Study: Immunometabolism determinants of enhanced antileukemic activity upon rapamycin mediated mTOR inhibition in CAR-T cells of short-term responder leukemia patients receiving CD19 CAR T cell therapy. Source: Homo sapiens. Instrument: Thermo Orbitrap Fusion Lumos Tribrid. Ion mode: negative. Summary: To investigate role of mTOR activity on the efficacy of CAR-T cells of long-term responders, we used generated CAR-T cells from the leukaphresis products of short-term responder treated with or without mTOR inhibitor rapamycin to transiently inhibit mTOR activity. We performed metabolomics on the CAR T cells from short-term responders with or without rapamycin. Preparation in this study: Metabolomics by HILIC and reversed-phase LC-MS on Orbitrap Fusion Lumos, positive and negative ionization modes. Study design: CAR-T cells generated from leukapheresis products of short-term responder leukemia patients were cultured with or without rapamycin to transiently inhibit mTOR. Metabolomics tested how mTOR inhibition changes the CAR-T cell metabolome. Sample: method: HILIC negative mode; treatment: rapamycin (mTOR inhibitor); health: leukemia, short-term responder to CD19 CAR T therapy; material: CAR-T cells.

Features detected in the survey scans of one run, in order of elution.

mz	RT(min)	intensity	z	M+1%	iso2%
316.980	12.11	7.8e4	-	-	-
76.970	12.11	6.9e4	-	-	-
374.895	12.12	1.3e5	-	-	-
214.969	12.12	5.9e4	-	-	-
293.946	12.12	4.9e4	-	-	-
484.155	12.12	4.5e4	-	-	-
233.979	12.13	6.2e4	-	-	-
156.001	12.13	5.7e4	-	-	-
141.023	12.13	5.5e4	-	-	-
338.899	12.13	4.9e4	-	-	-
295.005	12.13	4.5e4	-	-	-
328.959	12.13	6.7e4	-	-	-
288.969	12.13	4.7e4	-	-	-
430.836	12.13	4.1e4	-	-	-
212.927	12.14	5.8e4	-	-	-
94.981	12.16	2.6e5	-	-	-
294.888	12.16	9.4e4	-	-	-
434.861	12.16	6.4e4	-	-	-
299.030	12.16	4.9e4	-	-	-
288.947	12.16	4.6e4	-	-	-
234.921	12.17	4.3e5	-	-	-
233.924	12.17	3.5e5	-	-	-
311.902	12.17	1.1e5	-	-	-
312.899	12.17	8.9e4	-	-	-
414.887	12.17	6.5e4	-	-	-
352.929	12.17	4.5e4	-	-	-
235.979	12.17	4.3e4	-	-	-
370.869	12.18	2.2e5	1	26	18
313.931	12.18	1.6e5	-	-	-
246.958	12.18	5.5e4	-	-	-
286.951	12.18	5.4e4	-	-	-
156.944	12.18	5.0e4	-	-	-
116.035	12.18	4.6e4	-	-	-
335.938	12.18	4.3e4	-	-	-
255.961	12.18	4.2e4	-	-	-
173.957	12.19	3.8e5	-	-	-
78.959	12.19	3.6e5	-	-	-
235.954	12.19	2.7e5	-	-	-
155.947	12.19	6.7e4	-	-	-
203.031	12.19	4.4e4	-	-	-
